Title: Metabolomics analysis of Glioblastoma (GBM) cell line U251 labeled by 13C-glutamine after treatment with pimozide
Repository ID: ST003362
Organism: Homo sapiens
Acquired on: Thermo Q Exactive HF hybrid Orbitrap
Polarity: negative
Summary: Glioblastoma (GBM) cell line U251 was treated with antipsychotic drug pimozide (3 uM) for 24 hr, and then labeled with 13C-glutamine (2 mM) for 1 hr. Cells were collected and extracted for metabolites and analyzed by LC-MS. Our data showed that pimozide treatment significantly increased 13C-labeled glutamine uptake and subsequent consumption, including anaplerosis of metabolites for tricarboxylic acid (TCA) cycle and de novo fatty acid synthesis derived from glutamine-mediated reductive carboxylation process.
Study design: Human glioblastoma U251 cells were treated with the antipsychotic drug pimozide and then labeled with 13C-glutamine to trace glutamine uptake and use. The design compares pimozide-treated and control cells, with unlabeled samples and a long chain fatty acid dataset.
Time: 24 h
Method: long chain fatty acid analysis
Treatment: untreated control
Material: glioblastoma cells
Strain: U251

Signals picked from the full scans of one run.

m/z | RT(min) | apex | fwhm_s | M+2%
311.014 | 8.67 | 5.9e4 | 203 | -
513.187 | 8.67 | 5.9e4 | 2 | -
529.031 | 8.67 | 5.6e4 | 115 | -
318.982 | 8.67 | 5.4e4 | 151 | -
515.055 | 8.67 | 5.0e4 | 8 | -
565.053 | 8.67 | 4.9e4 | 12 | -
315.218 | 8.67 | 4.9e4 | 4 | -
329.005 | 8.67 | 7.1e4 | 226 | -
365.004 | 8.67 | 5.6e4 | 168 | -
374.989 | 8.67 | 5.3e4 | 48 | -
572.136 | 8.67 | 5.2e4 | 4 | -
501.038 | 8.68 | 8.6e4 | 130 | -
485.104 | 8.68 | 8.0e4 | 3 | -
353.005 | 8.68 | 7.9e4 | 156 | -
397.012 | 8.68 | 5.6e4 | 93 | -
453.022 | 8.68 | 5.5e4 | 29 | -
337.010 | 8.68 | 9.3e4 | 126 | -
302.988 | 8.68 | 6.1e4 | 187 | -
503.229 | 8.68 | 5.5e4 | 3 | -
500.175 | 8.68 | 5.3e4 | 3 | -
357.020 | 8.68 | 4.9e4 | 102 | -
473.003 | 8.68 | 8.5e4 | 109 | -
331.002 | 8.68 | 6.3e4 | 180 | -
497.025 | 8.68 | 6.3e4 | 104 | -
308.224 | 8.68 | 5.2e4 | 47 | -
533.047 | 8.68 | 7.0e4 | 103 | -
561.037 | 8.68 | 6.0e4 | 94 | -
350.987 | 8.68 | 5.2e4 | 147 | -
505.009 | 8.68 | 1.0e5 | 106 | -
255.161 | 8.68 | 1.0e5 | 5 | -
371.016 | 8.68 | 8.5e4 | 6 | -
322.994 | 8.69 | 9.9e4 | 131 | -
515.012 | 8.69 | 6.6e4 | 113 | -
438.999 | 8.69 | 4.9e4 | 57 | -
375.010 | 8.70 | 5.6e4 | 101 | -
283.138 | 8.70 | 2.8e5 | 5 | -
283.155 | 8.72 | 8.6e4 | 4 | -
397.308 | 8.72 | 1.1e5 | 2 | -
534.285 | 8.73 | 5.0e4 | 2 | -
341.180 | 8.73 | 1.6e5 | 8 | -
623.306 | 8.73 | 9.7e4 | 3 | -
496.305 | 8.73 | 9.4e4 | 3 | -
373.260 | 8.73 | 8.2e4 | 3 | -
495.312 | 8.75 | 7.0e4 | 2 | -
223.134 | 8.75 | 1.8e5 | 5 | -
282.099 | 8.75 | 1.0e5 | 4 | -
241.145 | 8.75 | 7.7e4 | 4 | -
509.327 | 8.75 | 7.1e4 | 2 | -
424.248 | 8.76 | 9.8e4 | 3 | -
487.251 | 8.77 | 5.2e4 | 3 | -
288.218 | 8.77 | 9.3e4 | 3 | -
417.280 | 8.78 | 3.2e5 | 3 | 6
302.234 | 8.78 | 1.0e5 | 3 | -
495.370 | 8.78 | 1.5e5 | 3 | -
481.354 | 8.78 | 1.1e5 | 3 | -
253.123 | 8.78 | 6.8e4 | 4 | -
269.176 | 8.78 | 5.8e4 | 4 | -
393.250 | 8.79 | 2.2e5 | 3 | -
407.266 | 8.79 | 2.0e5 | 3 | -
731.423 | 8.79 | 5.5e4 | 2 | -
256.847 | 8.79 | 6.0e4 | 132 | -
586.347 | 8.81 | 6.6e4 | 5 | -
253.083 | 8.81 | 2.9e5 | 19 | -
456.017 | 8.82 | 6.8e4 | 4 | -
468.237 | 8.82 | 1.3e5 | 4 | -
584.230 | 8.83 | 5.7e4 | 2 | -
329.234 | 8.83 | 1.9e5 | 3 | -
594.303 | 8.83 | 5.3e4 | 2 | -
438.214 | 8.83 | 1.1e5 | 3 | -
279.127 | 8.83 | 6.8e4 | 4 | -
207.140 | 8.83 | 5.9e4 | 6 | -
243.197 | 8.83 | 1.1e5 | 3 | -
359.052 | 8.84 | 6.4e4 | 3 | -
439.355 | 8.84 | 5.0e4 | 3 | -
345.037 | 8.85 | 8.0e4 | 3 | -
481.302 | 8.85 | 2.4e5 | 2 | -
467.287 | 8.85 | 2.5e5 | 2 | -
247.171 | 8.85 | 5.9e4 | 4 | -
365.119 | 8.86 | 2.6e5 | 3 | -
281.176 | 8.86 | 1.1e5 | 4 | -
308.191 | 8.86 | 8.6e4 | 3 | -
208.098 | 8.87 | 2.9e5 | 5 | -
285.208 | 8.87 | 2.2e5 | 4 | -
429.214 | 8.87 | 6.7e4 | 4 | -
415.198 | 8.88 | 1.1e5 | 4 | -
373.260 | 8.89 | 1.0e5 | 3 | -
283.138 | 8.90 | 1.3e5 | 6 | -
448.275 | 8.90 | 6.5e4 | 2 | -
297.153 | 8.91 | 7.6e4 | 4 | -
540.295 | 8.94 | 1.3e5 | 4 | -
630.374 | 8.95 | 1.5e5 | 3 | -
556.336 | 8.95 | 5.8e4 | 3 | -
600.362 | 8.96 | 7.7e4 | 3 | -
499.315 | 8.96 | 7.3e4 | 3 | -
615.317 | 8.97 | 2.2e5 | 3 | -
219.140 | 8.98 | 8.3e4 | 3 | -
389.180 | 8.99 | 5.6e4 | 5 | -
403.194 | 9.00 | 6.5e4 | 4 | -
255.161 | 9.00 | 1.8e5 | 5 | -
219.082 | 9.00 | 6.3e4 | 4 | -
448.248 | 9.01 | 6.8e4 | 3 | -
285.117 | 9.01 | 2.1e5 | 4 | 11
311.133 | 9.02 | 8.8e4 | 4 | -
211.098 | 9.02 | 1.7e5 | 4 | -
598.347 | 9.02 | 1.1e5 | 3 | -
311.187 | 9.03 | 2.7e5 | 3 | -
341.180 | 9.04 | 2.2e5 | 4 | -
337.203 | 9.05 | 2.5e5 | 4 | -
338.206 | 9.05 | 5.4e4 | 4 | -
215.166 | 9.06 | 1.9e5 | 4 | -
526.324 | 9.06 | 5.8e4 | 3 | -
536.300 | 9.07 | 3.0e5 | 3 | -
550.316 | 9.07 | 2.2e5 | 3 | -
340.286 | 9.07 | 6.5e4 | 2 | -
470.034 | 9.08 | 6.7e4 | 3 | -
281.176 | 9.09 | 8.2e4 | 4 | -
374.292 | 9.09 | 6.6e4 | 3 | -
356.245 | 9.09 | 5.0e4 | 4 | -
335.187 | 9.10 | 9.6e4 | 40 | -
465.280 | 9.10 | 5.1e4 | 2 | -
291.163 | 9.10 | 5.6e4 | 4 | -
257.213 | 9.11 | 9.3e4 | 4 | -
495.291 | 9.11 | 4.9e4 | 3 | -
313.239 | 9.12 | 1.2e5 | 8 | -
276.161 | 9.12 | 1.1e5 | 4 | -
440.302 | 9.14 | 7.4e4 | 3 | -
567.258 | 9.14 | 1.4e5 | 3 | -
251.202 | 9.14 | 9.1e4 | 3 | -
252.124 | 9.15 | 6.4e4 | 3 | -
584.231 | 9.15 | 2.3e5 | 3 | 13
594.303 | 9.15 | 2.3e5 | 2 | 9
509.300 | 9.15 | 1.9e5 | 2 | -
452.279 | 9.15 | 1.1e5 | 3 | -
608.319 | 9.15 | 9.0e4 | 3 | -
556.326 | 9.15 | 7.5e4 | 3 | -
580.288 | 9.15 | 1.5e5 | 2 | -
502.271 | 9.15 | 8.4e4 | 3 | -
525.333 | 9.16 | 6.8e4 | 2 | -
539.348 | 9.16 | 5.1e4 | 2 | -
551.350 | 9.18 | 5.6e4 | 2 | -
225.150 | 9.18 | 3.2e5 | 4 | -
297.171 | 9.18 | 7.7e4 | 4 | -
300.067 | 9.19 | 1.9e5 | 5 | -
267.160 | 9.19 | 8.3e4 | 4 | -
565.057 | 9.19 | 5.5e4 | 24 | -
404.151 | 9.19 | 1.7e5 | 7 | -
426.209 | 9.19 | 5.9e4 | 3 | -
433.333 | 9.20 | 1.3e5 | 3 | -
537.016 | 9.20 | 1.0e5 | 126 | -
347.102 | 9.20 | 7.4e4 | 3 | -
239.128 | 9.20 | 2.3e5 | 4 | -
253.143 | 9.20 | 2.2e5 | 3 | -
333.086 | 9.20 | 6.5e4 | 4 | -
271.065 | 9.20 | 1.2e5 | 3 | -
375.166 | 9.20 | 1.0e5 | 3 | -
253.083 | 9.21 | 3.3e5 | 32 | -
459.202 | 9.21 | 2.7e5 | 3 | 8
390.241 | 9.21 | 2.7e5 | 3 | -
473.218 | 9.21 | 2.5e5 | 3 | 9
227.093 | 9.21 | 9.7e4 | 4 | -
355.001 | 9.21 | 8.6e4 | 114 | -
565.011 | 9.21 | 5.1e4 | 5 | -
233.155 | 9.21 | 9.9e4 | 3 | -
377.004 | 9.22 | 5.1e4 | 114 | -
313.203 | 9.22 | 5.1e4 | 4 | -
299.147 | 9.22 | 6.4e4 | 6 | -
294.180 | 9.22 | 1.0e5 | 4 | -
381.313 | 9.23 | 3.2e5 | 3 | -
388.271 | 9.23 | 5.2e4 | 3 | -
741.149 | 9.24 | 1.1e5 | 3 | -
283.138 | 9.24 | 1.0e5 | 4 | -
556.326 | 9.25 | 6.7e4 | 2 | -
317.141 | 9.25 | 6.1e4 | 5 | -
570.342 | 9.26 | 5.9e4 | 2 | -
283.080 | 9.26 | 2.9e5 | 3 | -
543.257 | 9.26 | 1.5e5 | 3 | 13
283.155 | 9.26 | 6.2e4 | 7 | -
405.313 | 9.27 | 9.6e4 | 2 | -
430.318 | 9.27 | 2.4e5 | 3 | 15
370.297 | 9.27 | 7.5e4 | 3 | -
498.307 | 9.28 | 4.9e4 | 2 | -
315.255 | 9.28 | 1.7e5 | 3 | -
414.997 | 9.28 | 5.0e4 | 6 | -
268.098 | 9.28 | 7.0e4 | 4 | -
448.248 | 9.29 | 3.2e5 | 3 | -
275.166 | 9.30 | 5.9e4 | 60 | -
540.340 | 9.31 | 1.4e5 | 3 | -
267.197 | 9.31 | 1.1e5 | 4 | -
271.228 | 9.31 | 7.4e4 | 4 | -
255.197 | 9.32 | 2.9e5 | 4 | -
483.320 | 9.32 | 1.5e5 | 3 | -
360.313 | 9.32 | 1.2e5 | 3 | -
312.255 | 9.32 | 5.7e4 | 3 | -
388.344 | 9.32 | 6.0e4 | 3 | -
374.328 | 9.32 | 1.4e5 | 3 | -
381.313 | 9.33 | 7.0e4 | 3 | -
311.223 | 9.33 | 9.1e4 | 26 | -
471.007 | 9.34 | 5.2e4 | 73 | -
383.329 | 9.35 | 5.5e4 | 3 | -
533.300 | 9.35 | 6.0e4 | 2 | -
